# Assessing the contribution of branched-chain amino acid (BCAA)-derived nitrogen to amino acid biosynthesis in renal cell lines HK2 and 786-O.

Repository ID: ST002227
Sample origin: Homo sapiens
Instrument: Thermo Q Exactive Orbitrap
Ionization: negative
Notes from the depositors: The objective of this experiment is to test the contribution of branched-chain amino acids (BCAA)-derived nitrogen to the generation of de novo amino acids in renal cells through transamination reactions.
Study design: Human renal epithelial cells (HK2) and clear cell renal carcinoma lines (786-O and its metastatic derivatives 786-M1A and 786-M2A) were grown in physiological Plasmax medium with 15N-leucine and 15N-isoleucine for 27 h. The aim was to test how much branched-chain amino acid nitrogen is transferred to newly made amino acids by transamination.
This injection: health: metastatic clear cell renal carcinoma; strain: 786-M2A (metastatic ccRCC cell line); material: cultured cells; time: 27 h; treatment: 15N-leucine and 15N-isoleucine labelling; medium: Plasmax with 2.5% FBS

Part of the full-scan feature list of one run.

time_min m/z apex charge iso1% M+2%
10.65 146.038 1.2e6 - - -
10.65 146.064 1.1e6 - - -
10.67 146.028 1.6e6 - - -
10.71 662.101 8.0e6 1 35 10
10.71 540.052 2.6e6 1 26 7
10.71 87.045 1.7e6 1 7 -
10.73 123.902 2.0e6 - - -
10.75 214.048 2.5e7 1 6 1
10.77 90.971 1.1e6 - - -
10.82 115.076 2.5e6 - - -
10.82 174.040 1.7e6 - - -
10.82 143.107 1.3e6 - - -
10.84 103.053 1.3e6 - - -
10.90 133.027 1.7e7 - - -
10.92 175.037 1.4e6 1 9 -
10.94 132.030 6.9e7 1 4 1
10.94 174.040 7.9e6 1 6 2
10.94 88.040 2.3e6 1 4 -
10.94 93.034 2.2e6 - - -
10.94 154.012 1.6e6 1 6 -
10.94 115.003 1.3e6 1 5 -
10.96 91.022 2.7e6 - - -
10.96 287.049 1.5e6 1 6 6
10.96 131.082 1.3e6 1 8 -
10.96 121.029 1.0e6 - - -
10.98 174.088 1.8e6 1 6 -
10.98 102.056 1.6e6 - - -
11.03 115.076 2.3e6 - - -
11.05 94.980 8.1e6 - - -
11.09 91.022 2.6e6 - - -
11.09 143.107 1.3e6 - - -
11.15 94.980 8.9e6 - - -
11.22 172.957 7.8e6 - - -
11.22 90.971 1.2e6 - - -
11.26 154.947 1.6e6 - - -
11.28 244.058 1.1e6 1 7 -
11.30 232.924 1.6e6 - - -
11.32 94.980 9.3e6 - - -
11.32 172.957 8.5e6 1 0 7
11.32 91.022 2.7e6 - - -
11.32 93.034 2.0e6 - - -
11.34 115.076 2.4e6 - - -
11.34 117.019 1.3e6 1 4 -
11.41 93.034 2.0e6 - - -
11.41 90.971 1.4e6 - - -
11.43 147.029 1.3e7 1 5 1
11.43 129.019 2.0e6 1 6 -
11.47 161.045 1.1e6 - - -
11.49 100.985 1.9e6 - - -
11.49 157.123 1.2e6 - - -
11.51 145.014 2.7e7 1 6 1
11.51 101.024 7.5e6 1 5 1
11.51 146.045 2.1e6 - - -
11.53 96.969 1.6e6 - - -
11.55 179.055 4.5e7 1 7 1
11.55 359.119 3.7e6 1 14 3
11.55 115.076 2.4e6 - - -
11.55 161.045 1.7e6 1 8 -
11.55 242.051 1.4e6 1 9 -
11.57 91.022 2.7e6 - - -
11.57 87.045 1.6e6 - - -
11.57 90.971 1.5e6 - - -
11.57 215.032 1.2e6 1 9 37
11.64 606.073 1.3e7 1 31 8
11.64 628.055 1.1e6 1 37 8
11.66 302.533 1.3e6 2 23 -
11.72 172.957 7.7e6 - - -
11.76 94.980 8.3e6 - - -
11.83 116.928 1.7e6 - - -
11.83 154.947 1.5e6 - - -
11.85 194.905 3.6e6 - - -
11.87 94.980 8.7e6 - - -
11.91 90.971 1.7e6 - - -
11.91 333.059 1.1e6 1 12 -
11.93 133.014 1.4e8 - - -
11.93 100.985 2.0e6 - - -
12.00 89.024 1.1e6 1 3 -
12.02 133.014 1.9e8 1 5 1
12.02 115.003 1.5e7 1 4 1
12.02 96.969 6.1e6 - - -
12.06 275.021 1.3e6 1 10 -
12.08 176.935 4.5e6 - - -
12.08 78.959 2.8e6 - - -
12.10 91.022 2.8e6 - - -
12.10 101.060 2.7e6 - - -
12.10 93.034 2.2e6 - - -
12.10 143.107 1.3e6 - - -
12.10 230.990 1.3e6 1 5 -
12.13 96.969 8.1e7 - - -
12.19 78.959 7.7e6 - - -
12.19 118.951 1.3e6 - - -
12.19 158.925 1.3e6 - - -
12.21 194.937 2.2e6 - - -
12.23 96.969 1.1e8 - - -
12.23 174.946 5.8e6 - - -
12.23 314.879 1.2e6 - - -
12.25 96.969 1.2e8 - - -
12.25 194.946 6.5e7 - - -
12.25 176.935 3.3e7 - - -
12.25 78.959 8.9e6 - - -
12.25 254.913 5.7e6 - - -
12.25 216.928 3.1e6 - - -
12.25 91.022 2.7e6 - - -
12.25 512.821 1.9e6 1 7 -
12.25 414.845 1.9e6 1 7 -
12.25 412.881 1.5e6 - - -
12.25 236.902 1.3e6 - - -
12.25 98.974 1.1e6 - - -
12.27 292.923 1.5e7 1 1 3
12.27 314.905 1.8e6 - - -
12.27 390.900 1.8e6 - - -
12.27 426.022 1.4e6 - - -
12.32 334.879 2.2e6 1 7 4
12.32 196.950 1.0e6 - - -
12.34 96.969 1.1e8 1 0 -
12.34 101.060 2.5e6 - - -
12.34 100.985 1.4e6 - - -
12.40 168.990 1.6e6 1 4 -
12.44 90.971 1.2e6 - - -
12.46 565.047 1.0e7 1 30 7
12.48 101.060 2.6e6 - - -
12.48 157.123 1.2e6 - - -
12.55 115.076 2.3e6 - - -
12.55 100.985 1.5e6 - - -
12.61 96.969 7.1e7 - - -
12.63 96.960 1.5e7 - - -
12.63 115.076 2.5e6 - - -
12.65 91.022 2.8e6 1 3 -
12.67 96.960 1.5e7 - - -
12.67 93.034 2.0e6 - - -
12.69 87.045 1.7e6 - - -
12.73 96.960 1.6e7 1 0 5
12.73 100.985 1.6e6 - - -
12.75 194.937 4.0e6 - - -
12.75 115.076 2.4e6 - - -
12.78 78.959 3.6e6 - - -
12.80 96.969 4.5e7 - - -
12.80 196.894 1.7e7 - - -
12.80 100.985 1.7e6 - - -
12.88 93.034 2.0e6 - - -
12.88 178.884 1.9e6 - - -
12.90 197.894 1.9e6 - - -
12.92 87.045 1.5e6 - - -
12.92 157.123 1.1e6 - - -
12.95 91.022 2.8e6 - - -
12.95 115.076 2.3e6 - - -
13.03 184.985 2.5e6 1 4 2
13.03 78.959 2.0e6 - - -
13.07 96.960 1.3e7 - - -
13.07 87.045 1.5e6 1 7 -
13.07 129.019 1.1e6 - - -
13.09 173.008 3.3e6 - - -
13.11 96.969 2.4e7 - - -
13.14 96.960 1.6e7 - - -
13.16 157.123 1.0e6 - - -
13.18 173.008 4.3e6 1 7 1
13.18 115.076 2.1e6 - - -
13.18 129.019 1.8e6 1 6 -
13.20 87.045 1.6e6 - - -
13.22 505.987 4.8e6 1 31 5
13.22 91.022 2.8e6 - - -
13.24 166.974 2.1e6 1 3 -
13.24 78.959 1.8e6 - - -
13.28 274.872 1.3e6 - - -
13.32 96.960 3.3e6 - - -
13.37 96.969 1.6e7 - - -
13.37 115.076 2.3e6 - - -
13.41 87.045 1.5e6 - - -
13.53 115.076 2.3e6 - - -
13.56 111.008 2.7e6 - - -
13.60 191.019 5.4e7 1 7 1
13.64 143.107 1.3e6 - - -
13.73 94.980 5.2e6 - - -
13.73 115.076 2.2e6 - - -
13.79 96.969 1.0e7 - - -
13.79 90.971 2.3e6 - - -
13.79 87.045 1.5e6 - - -
13.81 93.034 1.9e6 - - -
13.83 115.076 2.2e6 - - -
13.85 482.960 1.5e6 - - -
13.89 153.066 1.1e6 1 8 -
14.04 579.026 1.3e6 1 28 8
14.08 94.980 5.2e6 - - -
14.13 90.971 2.5e6 - - -
14.15 96.969 7.1e6 - - -
14.28 91.022 2.7e6 - - -
14.34 172.957 2.1e6 - - -
14.36 94.980 5.5e6 - - -
14.39 91.022 2.4e6 - - -
14.41 96.969 5.9e6 - - -
14.49 94.980 5.8e6 - - -
14.49 115.076 2.1e6 - - -
14.65 87.045 1.5e6 - - -
14.67 272.883 1.6e6 - - -
14.69 194.905 8.2e6 - - -
14.69 320.061 5.6e6 1 7 2
14.69 96.969 4.9e6 - - -
14.69 302.051 1.1e6 1 9 -
14.71 116.928 3.0e6 - - -
14.71 91.022 2.5e6 - - -
14.71 115.076 2.2e6 - - -
14.73 195.905 1.3e6 - - -
14.77 94.980 5.5e6 - - -
14.77 172.957 2.3e6 - - -
14.88 90.971 2.9e6 - - -
14.99 90.971 3.0e6 - - -
14.99 93.034 1.9e6 - - -
14.99 87.045 1.5e6 - - -
15.01 91.022 2.6e6 - - -
15.16 172.957 2.8e6 - - -
15.18 94.980 5.9e6 - - -
15.18 115.076 2.1e6 - - -
15.25 172.957 2.7e6 - - -
15.25 87.045 1.4e6 - - -
15.27 94.980 5.8e6 - - -
15.31 115.076 2.1e6 - - -
15.38 91.022 2.6e6 - - -
15.44 90.971 3.2e6 - - -
15.55 115.076 2.1e6 - - -
15.66 94.980 5.7e6 - - -
15.68 87.045 1.4e6 - - -
15.75 91.022 2.5e6 - - -
15.75 93.034 1.9e6 - - -
15.77 94.980 5.9e6 - - -
15.86 87.045 1.4e6 - - -
15.88 90.971 3.3e6 - - -
15.94 90.971 3.4e6 - - -
15.96 172.957 2.3e6 - - -
16.00 96.969 2.4e6 - - -
16.09 87.045 1.4e6 - - -
16.11 93.034 1.8e6 - - -
16.13 94.980 5.5e6 - - -
16.13 91.022 2.6e6 - - -
16.16 172.957 2.2e6 - - -
16.28 90.971 3.6e6 - - -
16.39 115.076 2.2e6 - - -
16.41 94.980 5.7e6 - - -
16.41 87.045 1.4e6 - - -
16.43 91.022 2.5e6 - - -
16.56 91.022 2.6e6 - - -
16.58 94.980 5.5e6 - - -
16.63 172.957 2.0e6 - - -
16.71 91.022 2.5e6 - - -
16.73 87.045 1.4e6 - - -
16.78 100.985 3.2e6 - - -
16.82 94.980 5.4e6 - - -
16.84 90.971 3.7e6 - - -
16.86 91.022 2.3e6 - - -
16.90 93.034 1.9e6 - - -
17.18 87.045 1.4e6 - - -
17.20 100.985 6.7e6 - - -
17.23 156.942 1.6e6 - - -
17.27 115.076 2.2e6 - - -
17.27 93.034 1.9e6 - - -
17.29 100.985 2.3e7 - - -
17.29 91.022 2.7e6 1 3 -
17.31 156.942 2.4e6 - - -
17.31 87.045 1.5e6 - - -
17.33 162.959 3.5e7 - - -
17.33 93.034 1.9e6 - - -
17.33 222.914 1.6e6 - - -
17.33 143.107 1.1e6 - - -
17.35 96.988 2.4e6 - - -
17.37 262.907 1.1e6 - - -
17.39 328.878 1.1e6 - - -
17.41 166.957 3.4e7 - - -
17.44 101.060 2.3e6 - - -
17.44 115.076 2.1e6 - - -
17.46 96.988 4.1e6 - - -
17.46 91.022 2.7e6 - - -
17.46 364.873 1.1e6 - - -
17.48 272.921 1.5e7 1 4 2
17.48 80.012 6.3e6 1 2 -
17.48 202.952 4.0e6 - - -
17.48 685.772 3.1e6 1 12 -
17.48 270.942 2.7e6 - - -
17.48 368.383 2.5e6 2 54 -
17.48 362.890 2.2e6 - - -
17.48 310.934 2.0e6 - - -
17.48 145.983 1.8e6 - - -
17.48 416.898 1.8e6 - - -
17.48 468.854 1.3e6 - - -
17.48 250.939 1.2e6 - - -
17.50 400.867 1.1e8 1 5 -
17.50 184.967 4.2e7 1 2 2
17.50 122.967 3.9e7 1 1 -
17.50 166.957 3.9e7 1 3 2
17.50 440.859 3.4e7 1 5 3
17.50 268.924 3.1e7 1 2 1
17.50 612.795 2.6e7 1 7 4
17.50 206.949 2.6e7 - - -
17.50 140.978 1.7e7 1 1 -
17.50 546.823 1.3e7 1 6 4
17.50 718.760 7.7e6 1 10 -
17.50 559.813 6.0e6 1 9 -
17.50 665.777 5.4e6 1 12 -
17.50 632.790 3.7e6 1 12 -
17.50 246.942 2.8e6 - - -
17.50 314.899 2.6e6 1 8 -
17.50 453.849 2.5e6 - - -
17.50 296.918 2.4e6 - - -
17.50 738.756 2.2e6 - - -
17.50 402.883 1.7e6 - - -
17.50 389.876 1.6e6 - - -
17.50 182.988 1.2e6 - - -
17.50 666.279 1.1e6 2 59 -
17.50 482.870 1.0e6 - - -
17.52 228.931 1.4e8 1 3 1
17.52 334.895 9.0e7 1 4 2
17.52 294.903 7.4e7 1 4 -
17.52 347.885 3.2e7 1 5 -
17.52 367.881 2.7e7 1 5 -
17.52 506.831 2.5e7 1 7 3
17.52 312.913 2.3e7 1 4 -
17.52 484.849 9.0e6 1 8 4
17.52 190.954 3.1e6 - - -
17.52 652.788 3.1e6 1 13 71
17.52 343.896 2.9e6 - - -
17.52 356.903 2.8e6 - - -
17.52 579.808 2.1e6 - - -
17.52 526.826 1.2e6 - - -
17.52 601.804 1.1e6 - - -
17.52 449.860 1.1e6 - - -
17.54 188.939 6.1e7 1 3 1
17.54 144.975 2.1e7 1 2 2
17.54 378.885 3.9e6 1 4 -
17.54 401.369 3.1e6 - - -
17.54 348.387 2.8e6 2 54 -
17.54 590.813 2.3e6 - - -
17.54 124.001 1.4e6 - - -
17.54 344.876 1.2e6 - - -
17.54 150.962 1.2e6 - - -
17.56 162.959 1.3e8 1 1 1
17.56 100.985 7.1e7 1 1 1
17.56 171.960 3.9e6 - - -
17.56 277.924 3.5e6 - - -
17.56 256.926 3.1e6 - - -
17.56 204.970 2.6e6 - - -
17.56 376.906 1.9e6 - - -
17.56 116.959 1.5e6 - - -
17.56 228.919 1.0e6 - - -
17.58 93.034 1.7e6 - - -
17.58 567.800 1.4e6 1 9 -
17.58 673.764 1.3e6 - - -
17.58 296.907 1.2e6 - - -
17.60 408.854 6.3e6 1 12 -
17.60 375.868 4.5e6 1 10 -
17.60 138.941 2.4e6 - - -
17.60 620.782 1.9e6 1 20 -
17.60 168.972 1.1e6 - - -
17.60 668.762 1.0e6 - - -
17.63 355.872 5.9e6 1 10 -
17.63 734.733 2.6e6 1 10 7
17.63 461.836 1.2e6 - - -
17.65 456.833 8.8e6 1 6 7
17.65 522.805 7.0e6 1 6 8
17.65 628.769 5.5e6 1 11 7
17.65 160.949 4.4e6 - - -
17.65 562.797 3.7e6 1 9 18
17.67 416.841 2.3e7 1 6 6
17.67 350.869 2.1e7 1 4 6
17.67 500.823 3.3e6 1 12 9
17.67 363.859 2.0e6 1 25 -
17.67 383.855 1.6e6 1 16 -
17.69 244.905 3.1e7 1 2 8
17.69 310.877 2.5e7 1 4 6
17.69 288.895 4.1e6 1 4 -
17.69 472.807 3.1e6 - - -
17.69 538.779 3.0e6 1 10 15
17.69 644.743 2.2e6 1 15 14
17.69 578.771 1.6e6 - - -
17.69 328.887 1.6e6 - - -
17.69 284.898 1.2e6 - - -
17.69 372.877 1.2e6 - - -
17.71 516.797 1.8e6 - - -
17.71 394.860 1.6e6 - - -
17.71 424.828 1.2e6 1 19 -
17.73 204.912 3.0e7 1 3 7
17.73 178.933 1.4e7 - - -
17.73 432.815 7.1e6 1 7 13
17.73 366.843 6.4e6 1 5 13
17.73 95.985 3.2e6 - - -
17.73 554.753 1.1e6 - - -
17.75 182.931 1.1e7 1 3 9
17.75 326.851 7.6e6 1 5 13
17.75 138.941 7.1e6 - - -
17.75 200.941 5.6e6 1 3 8
17.75 101.060 2.1e6 - - -
17.75 448.789 2.1e6 1 6 20
17.75 222.923 1.7e6 - - -
17.75 93.034 1.7e6 - - -
17.75 156.951 1.7e6 - - -
17.77 220.886 8.4e6 1 3 14
17.77 260.879 8.0e6 1 3 14
17.77 160.949 6.3e6 1 3 8
17.77 304.869 1.7e6 - - -
17.77 382.817 1.5e6 - - -
17.77 198.905 1.2e6 - - -
17.80 116.959 1.3e7 - - -
17.80 342.824 1.5e6 - - -
